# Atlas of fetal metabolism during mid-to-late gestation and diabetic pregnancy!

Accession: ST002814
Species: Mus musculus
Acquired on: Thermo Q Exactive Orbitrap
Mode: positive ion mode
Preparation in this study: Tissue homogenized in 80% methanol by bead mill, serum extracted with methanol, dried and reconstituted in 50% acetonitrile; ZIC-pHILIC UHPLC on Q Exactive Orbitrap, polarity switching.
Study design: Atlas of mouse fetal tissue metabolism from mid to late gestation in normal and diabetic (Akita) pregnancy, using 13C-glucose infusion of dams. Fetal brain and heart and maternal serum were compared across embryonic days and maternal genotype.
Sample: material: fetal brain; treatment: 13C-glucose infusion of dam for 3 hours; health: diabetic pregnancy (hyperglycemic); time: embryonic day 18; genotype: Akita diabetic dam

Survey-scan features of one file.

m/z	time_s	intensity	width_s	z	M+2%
212.1289	504	1.3e5	25	-	-
187.0187	504	1.1e5	22	-	-
431.0718	504	9.7e4	16	-	-
134.0811	504	8.1e4	25	-	-
359.0961	504	5.9e4	16	-	-
308.0647	504	4.7e4	13	-	-
119.0897	504	4.7e4	709	-	-
248.0526	504	4.5e4	16	-	-
360.0600	504	4.4e4	16	-	-
178.0708	504	3.4e4	19	-	-
156.0977	504	3.4e4	47	-	-
284.0522	504	3.1e4	16	-	-
365.1048	504	3.0e4	19	-	-
476.1609	504	2.9e4	16	-	-
140.0106	504	2.3e4	13	-	-
276.0835	504	2.1e4	16	-	-
190.1072	507	2.2e5	179	1	-
276.1184	507	2.0e5	22	1	-
109.0762	507	1.7e5	10	-	-
149.0830	507	1.5e5	31	-	-
172.0716	507	1.1e5	19	-	-
340.0271	507	6.5e4	31	-	-
279.6855	507	5.5e4	25	-	-
508.1080	507	4.1e4	19	-	-
164.0552	507	3.7e4	19	-	-
561.1960	507	2.9e4	19	-	-
306.0924	507	2.7e4	22	-	-
791.1530	507	2.3e4	16	-	-
157.0969	507	2.1e4	66	-	-
132.0607	507	1.9e4	13	-	-
342.0689	511	1.7e5	19	-	-
611.0998	511	1.2e5	19	1	-
205.0816	511	8.6e4	22	-	-
600.0494	511	6.1e4	13	-	-
427.7976	511	3.4e4	19	-	-
210.0606	511	2.8e4	22	-	-
280.1023	511	2.8e4	16	-	-
168.0688	511	2.8e4	92	-	-
735.1188	511	2.6e4	13	-	-
166.1072	511	2.3e4	252	-	-
